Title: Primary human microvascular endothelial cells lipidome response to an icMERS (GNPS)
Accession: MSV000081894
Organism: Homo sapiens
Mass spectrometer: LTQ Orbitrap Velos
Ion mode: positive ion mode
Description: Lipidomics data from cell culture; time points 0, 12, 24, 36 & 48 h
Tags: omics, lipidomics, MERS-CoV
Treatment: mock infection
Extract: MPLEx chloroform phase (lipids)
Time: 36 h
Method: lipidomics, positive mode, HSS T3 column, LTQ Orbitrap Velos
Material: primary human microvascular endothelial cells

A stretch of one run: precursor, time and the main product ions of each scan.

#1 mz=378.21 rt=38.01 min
strong (>30%): 360.3978 322.2075 248.2206
medium (5-30%): 321.2943 109.1277 361.2498 101.1337 141.1021 137.1230 276.2855 343.2500 125.1576 179.1334 123.1352 150.0998 327.3523 191.2144 155.0614 182.2348 266.1820 251.1197 139.1402 230.9243 301.2484
weak (<5%): 283.0589 224.1032 246.1854 281.3342

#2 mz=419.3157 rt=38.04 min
strong (>30%): 275.1357 127.1219 293.1505 149.0388
medium (5-30%): 401.3840 261.2608 71.0763 289.2744 113.1049 141.1089
weak (<5%): 307.2607 279.1890 99.0879 167.1082 363.3355 181.1081

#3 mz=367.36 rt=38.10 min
strong (>30%): 349.3454
medium (5-30%): 331.3681 311.2947 283.1407 111.0895 269.2181 123.1304 309.3300 350.4257 293.3519 227.2477 297.3616
weak (<5%): 199.2441 205.2234 213.2281 265.2367 191.2184 237.2168 179.2027 149.1287 307.2298 291.3052 325.3490 165.1977 207.2013 321.3695 193.2272 99.0741

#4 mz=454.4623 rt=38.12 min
strong (>30%): 437.4085
medium (5-30%): 436.4909 394.4050
weak (<5%): 419.4449 422.3332 300.3719 352.3381 165.1812 393.6597 123.1302

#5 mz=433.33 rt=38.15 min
strong (>30%): 377.1420 293.1378 127.0680 275.1569 307.2091 415.4513 141.1525 85.1052 289.1895
medium (5-30%): 149.0468 167.0332 416.2446 321.1852 397.3830 375.3799 123.1215 363.3284 83.0571 279.3073 113.1422
weak (<5%): 359.3069 349.3716 288.3217 303.1999 335.3871 291.3474 163.0948 205.2396

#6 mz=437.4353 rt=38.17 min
strong (>30%): 109.1012 123.1170 111.1169 97.1011 151.1484 137.1328 95.0854 125.1327
medium (5-30%): 165.1642 191.1799 127.1119 149.1328 193.1955 179.1797 139.1483 381.2921 135.1170 177.1639 233.2267 163.1487 121.1013 207.2111 205.1955
weak (<5%): 153.1642 138.1280 235.2424 107.0857 153.1390

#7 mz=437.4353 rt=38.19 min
strong (>30%): 151.1196 419.4247 109.1071 193.1942 123.1299 401.4616 137.1351 125.1237 111.0950 165.1479 95.1279
medium (5-30%): 139.1313 179.2033 153.1002 277.2769 233.2301 275.2897 393.4243 381.3293 149.1631 392.3132 138.0912 221.2475 317.3752 391.3356 377.4062 293.2751 291.3499

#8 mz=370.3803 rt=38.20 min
strong (>30%): 352.3581 325.3298 324.3269
medium (5-30%): 314.1877 284.3314 342.3738 310.3113 340.3588
weak (<5%): 97.1011 106.0862 111.1171 314.3455 310.3445 142.1229

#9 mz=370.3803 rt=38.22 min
strong (>30%): 352.4176
medium (5-30%): 353.3681 314.3587 325.3742 310.3780
weak (<5%): 324.3986 284.3524 334.3861 328.4023

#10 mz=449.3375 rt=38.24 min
strong (>30%): 431.4254
medium (5-30%): 413.4090 165.2152 393.1950 123.1160 291.2617 389.4404 432.3702
weak (<5%): 141.1544 151.1952 347.4009 403.4593 183.1360 207.2162 421.3903 179.2183 309.3058 333.2555 191.1014 195.2437 99.0909 137.1631 337.2940 307.3464 375.4332 441.2433 221.1959 351.4353

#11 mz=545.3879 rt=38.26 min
strong (>30%): 489.3215 527.4850 500.3650
medium (5-30%): 488.3770 487.3051 528.4327 433.3535 471.4655 499.4879 526.5858 485.4557 509.5858 510.5722 432.3523
weak (<5%): 403.3512 501.3599 459.4390 427.3710 191.1993 461.4411 457.4202 263.2068 469.3207 363.6977 475.4322 411.3145 513.4984 331.2322

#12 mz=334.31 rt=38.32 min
strong (>30%): 316.2943 317.1895 278.1445 175.1026
medium (5-30%): 171.1485 97.0933 137.1350 115.1113 169.1952 149.1516 109.1150 135.1233 213.8382 95.1084 133.0512 274.1958 123.0944 190.1351 138.0126 215.1871 163.0331 138.8897 317.8196 211.2577
weak (<5%): 248.2099 193.0915 111.1222 240.1092

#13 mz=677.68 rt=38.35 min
strong (>30%): 339.3904 338.3963 340.3845
medium (5-30%): 395.3815
weak (<5%): 322.3004 659.6458 660.6894 304.3292 661.5662 323.3923 394.4212 184.0861 621.6023 619.6072

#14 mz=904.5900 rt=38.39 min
strong (>30%): 817.5909 887.5687 813.5699 719.6086
medium (5-30%): 886.3563 868.8386 353.2272 687.5488 845.6603 861.5751 605.5430 819.8513 846.7840 818.5592 812.5019 558.7835 601.3865 700.6411 634.7101 566.3495 513.4143 683.5746 280.2707 361.2527 808.6542 873.4549 447.4203 842.8645

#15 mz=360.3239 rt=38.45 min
strong (>30%): 343.2014 192.1968 304.3668 315.2436 301.1914
medium (5-30%): 305.3016 303.3517 143.0885 325.2333 314.1847 123.0085 186.2058 164.1817 248.1681 165.1237 223.2657 324.1970 234.1906 286.2174 272.2264

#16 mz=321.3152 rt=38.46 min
strong (>30%): 321.3154
medium (5-30%): 97.1011 303.3052 95.0854 109.1012 111.1169 135.1171 123.1170 121.1014 149.1328 265.0628 111.0805 137.1327 163.1485 97.0647
weak (<5%): 93.0698 107.0856 125.1325 125.0963 177.1638 151.1484 139.1120 191.1800 233.2265 165.1645 205.1953 247.2428 219.2105

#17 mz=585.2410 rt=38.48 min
strong (>30%): 568.0932
medium (5-30%): 211.1669 339.9453 566.8126
weak (<5%): 529.4018 475.2840

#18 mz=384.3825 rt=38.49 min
strong (>30%): 323.3315 384.3848
medium (5-30%): 366.3736
weak (<5%): 298.3117 338.3790 324.3645

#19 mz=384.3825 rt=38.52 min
strong (>30%): 323.3860 366.4031
medium (5-30%): 367.3736 338.3631
weak (<5%): 324.3573 349.3225 146.1598

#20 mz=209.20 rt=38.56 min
strong (>30%): 149.0141 191.0732 167.0639

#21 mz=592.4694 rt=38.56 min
strong (>30%): 104.1070 592.4710
medium (5-30%): 184.0738
weak (<5%): 124.9999

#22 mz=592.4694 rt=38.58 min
strong (>30%): 574.5445 575.4101 536.5242
medium (5-30%): 534.5925 533.6461 357.3077 531.6572 547.5625 532.4874 515.5019 535.5875 529.2674 556.7147 460.5150 462.4741 463.3997 557.3804 584.2227 282.3208 311.1409 496.4898 227.2853 546.8288 410.2950 548.3668 209.1552 424.3983 505.2802

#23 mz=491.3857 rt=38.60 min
strong (>30%): 473.4108 435.2430
medium (5-30%): 431.4260 433.3383 434.3889 455.3836 379.4098 474.3158 445.3023 270.2775 363.4489 417.4534 151.1695
weak (<5%): 377.4557 165.1431 446.4091 183.0405 267.2831 323.2930 347.4262 223.2808 482.8664 179.1443 321.2872 137.1243 279.3033 415.4201 407.4914

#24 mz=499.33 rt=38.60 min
strong (>30%): 443.2716
medium (5-30%): 499.3336 387.2087

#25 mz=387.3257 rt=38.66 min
strong (>30%): 201.0944
medium (5-30%): 370.3665 369.4298 219.1416 331.2438 173.0716
weak (<5%): 243.1762 201.7813 217.1597 269.2080

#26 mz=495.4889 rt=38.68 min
strong (>30%): 448.4519 208.1703 226.1806 109.1011
medium (5-30%): 478.4618 180.1744 270.3154 123.1170 154.1595 95.0855 439.2055 121.0999 137.1315 391.3961 160.9768 433.6564 155.1069 138.1276 422.3993 264.2087 314.7244 322.7575 317.7528 155.1566 231.1198 223.2630

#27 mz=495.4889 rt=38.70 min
strong (>30%): 448.5309 477.4533 478.4661
medium (5-30%): 437.4564 459.4441 439.3525 479.4343
weak (<5%): 208.2636 393.2240 435.4435 453.4645 421.1998 155.1324 450.5515 365.1086 351.2822 480.4615 169.1891

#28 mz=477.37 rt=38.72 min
strong (>30%): 459.4858
medium (5-30%): 421.4263 460.2938 441.4113 431.4338 151.1721 432.4057 419.4661 458.6998
weak (<5%): 123.1323 102.1023 191.1462 417.2992 420.2668 335.2404 109.1389 401.4275 209.2398 239.2601 424.2838 293.2943 443.3576 365.3516 361.2405 141.1235 247.2118 319.2883 446.3597

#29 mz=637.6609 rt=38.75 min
strong (>30%): 581.2435 525.1894
medium (5-30%): 163.0756 459.2585 402.1918 403.1932 458.2557 393.0858 135.0804 469.1732 401.1868 363.1739
weak (<5%): 133.0861 528.7107 336.6830 416.4870 154.1678 512.6631 591.0640 621.6464 432.7108 432.7277

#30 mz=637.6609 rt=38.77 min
strong (>30%): 581.3195 326.3601
medium (5-30%): 582.3014 629.1651 619.5987 312.3709 525.3506 620.5203 459.3216
weak (<5%): 579.6235 503.0750 458.3308 563.4722 577.5471 352.3480

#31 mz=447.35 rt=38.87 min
strong (>30%): 289.0999 141.1358 429.3160 307.2419
medium (5-30%): 391.3065 85.0821 430.1963 149.0895 431.1687 389.3504
weak (<5%): 123.0761 305.1978 411.4420 387.4165 419.4815 321.3506 293.2535 405.3315 167.0941 195.0446 401.3313 223.2424 269.2651 205.2503 151.1399 287.2606 349.2249 373.3970

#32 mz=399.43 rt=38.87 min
strong (>30%): 199.0733 381.3920 231.1745 299.1624
medium (5-30%): 369.3924 339.3454 129.0544 111.0441 381.3161 273.2217 143.0100 101.0960 123.0421 281.3045 175.1114 101.0596 109.1011 95.0847 98.9839 149.0599 124.9999 203.1838 353.3577
weak (<5%): 372.7498 282.2149 160.9385 206.8840

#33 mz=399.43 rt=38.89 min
strong (>30%): 299.1435 381.4207
medium (5-30%): 339.3491 231.2527 255.2061 199.0280 273.2254 382.3156 311.3603 300.1966 353.4033 369.3113
weak (<5%): 343.4048 287.1979 296.2282 371.2148 314.2255 147.0539 209.0552 189.1298 129.1013 203.1754 111.0792 354.3764 352.3495

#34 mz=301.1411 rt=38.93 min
strong (>30%): 283.1395 255.2927 284.1586 245.1174 273.2549 169.1293
medium (5-30%): 217.1759 241.2840 235.7406 135.0417 159.0264 259.2189 231.0508 179.1902 121.1328 287.1661 237.1044 167.0860 227.7723 149.1573 213.1959 250.2790 145.1391 80.9727 195.0650 205.1201 111.0540 191.1875

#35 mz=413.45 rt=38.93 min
strong (>30%): 301.1416
medium (5-30%): 189.0161 171.0052 302.1454 245.1540
weak (<5%): 395.3387 394.4385 95.0849 366.3714 129.0551 149.0613 109.1013 138.8212 210.8999

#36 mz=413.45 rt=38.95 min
strong (>30%): 395.2810 301.2219 396.3343
medium (5-30%): 353.3897 367.4516 245.1550 287.3176 357.3269 325.3698 297.2627 255.2668 283.1902 259.3268 217.2394 368.4464 355.3179 339.2049 312.9607 209.0702 239.1796 377.3510 379.4022 302.2092 161.1335 383.3141
weak (<5%): 359.4070 381.4382 268.2089

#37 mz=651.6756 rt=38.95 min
strong (>30%): 539.2562 595.3193
medium (5-30%): 483.1937
weak (<5%): 363.1719 95.0859 511.2265

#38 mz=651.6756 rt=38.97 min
strong (>30%): 326.3352 595.3746
medium (5-30%): 596.3723 539.2870
weak (<5%): 283.3155 540.2731

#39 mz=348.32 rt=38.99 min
strong (>30%): 331.3608 330.4080
medium (5-30%): 285.2307 295.1186 113.0480 166.1070 304.2993 157.1511 307.1248 101.1019 207.2297 262.3033 165.1849 312.1856 313.3110 281.2720
weak (<5%): 226.2701 133.1678 85.9470 167.0658 237.2165 197.2513 175.1955 151.1948 138.1722 141.1108 177.1250 82.9871

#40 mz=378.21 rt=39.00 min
strong (>30%): 123.1169 95.0856 97.0658 109.8696 350.3734

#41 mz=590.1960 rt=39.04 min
strong (>30%): 573.4552 572.5498
medium (5-30%): 531.5387 529.6131 571.6547 530.5175 532.4863 490.4965 554.7493 543.8265 503.2683 545.5939 555.5181 581.0909
weak (<5%): 578.4784 263.3186 459.5276 544.7639 460.3464 235.1425 431.4326 546.6451 457.7617 582.0184 514.5349 259.2088 301.2893 475.0075

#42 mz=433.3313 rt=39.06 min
strong (>30%): 293.1537 127.1016 141.1146 275.0860 85.0922 289.1216 307.1664
medium (5-30%): 99.0726 149.0014 415.4063 167.0303
weak (<5%): 377.2936 321.2173 375.3662 287.9324

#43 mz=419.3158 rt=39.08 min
strong (>30%): 275.1338 127.0982
medium (5-30%): 149.0105 293.1838 85.1113 261.1198 289.1959 401.4041 71.0570 113.1487
weak (<5%): 307.1768 363.2435 279.1614 99.1021 265.2565 402.3337

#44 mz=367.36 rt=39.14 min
strong (>30%): 349.3604
medium (5-30%): 311.3598 331.4039 283.2984 255.2191 297.2508 269.2897 241.2782 309.0744 213.0804 111.1254
weak (<5%): 237.2042 179.1888 225.2152 163.1892 209.1735 191.2005 185.2155 293.3495 251.2729 307.3239 265.3083 325.3139 167.1894 205.2234 165.2149 223.1468 181.2257

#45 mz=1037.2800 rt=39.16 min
strong (>30%): 1019.8450 1020.8987 1002.0745 315.1985 767.2107
medium (5-30%): 875.7379 719.6271 931.7549 844.8060 865.8635 952.7853 934.7084 874.8400 481.5337 1000.0997 1018.7601 891.7461 751.6082 288.0603 898.9310 329.3400 976.6349 578.3617 500.4840 843.9854 509.2217 653.3807 562.1377

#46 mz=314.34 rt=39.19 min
strong (>30%): 85.0654 213.2666 305.2018 257.2013

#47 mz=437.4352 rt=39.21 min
strong (>30%): 151.1544 419.4709 109.1137 193.1740 401.4372 123.1048 125.1404 165.1535 137.1101 111.0704 179.1893 95.0873
medium (5-30%): 139.1408 138.1436 153.1266 233.2005 207.2041 393.4277 275.2836 381.2597 235.2263 392.3815 375.4214 377.3624 359.4269 293.2983 177.2238 127.0948

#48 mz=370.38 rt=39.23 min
strong (>30%): 352.3772
medium (5-30%): 342.3848 325.3770 353.3224 324.3686
weak (<5%): 355.1685 131.0858 335.3467 113.1521

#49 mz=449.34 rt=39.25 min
strong (>30%): 431.4193
medium (5-30%): 165.1266 413.4906 393.3882 123.0688 389.4444 432.2699 183.1906 137.1499 309.3784
weak (<5%): 403.2674 179.2103 205.1956 337.3328 319.3161 235.2790 421.4793 281.2979 151.1552 407.2499 111.0340 193.1891 373.4510 295.3372 277.2120 139.1638 414.1966 323.3069

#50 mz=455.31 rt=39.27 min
strong (>30%): 438.4666 437.4219 329.1709 315.2083
medium (5-30%): 436.4229 395.3342 267.3157 399.1297 419.4547 207.1345 413.4518 245.2556 367.2506 423.5006 325.2850 287.2533 330.0850 255.2946 409.4380 239.2862 175.0671 203.2049 397.4406 179.2283
weak (<5%): 420.4788 333.2241 137.1454 412.3659

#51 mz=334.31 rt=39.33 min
strong (>30%): 316.2668 317.2973 299.1765 276.2457
medium (5-30%): 274.0507 184.1801 151.0147 97.1294 243.1403 101.0933 193.1363 246.1230 260.2561 289.2122 194.0523 277.2663 222.0485 171.0066 111.1308 301.3635 161.0189 307.0807 143.0818 121.1566 264.2134 183.1879 110.0991 168.2142
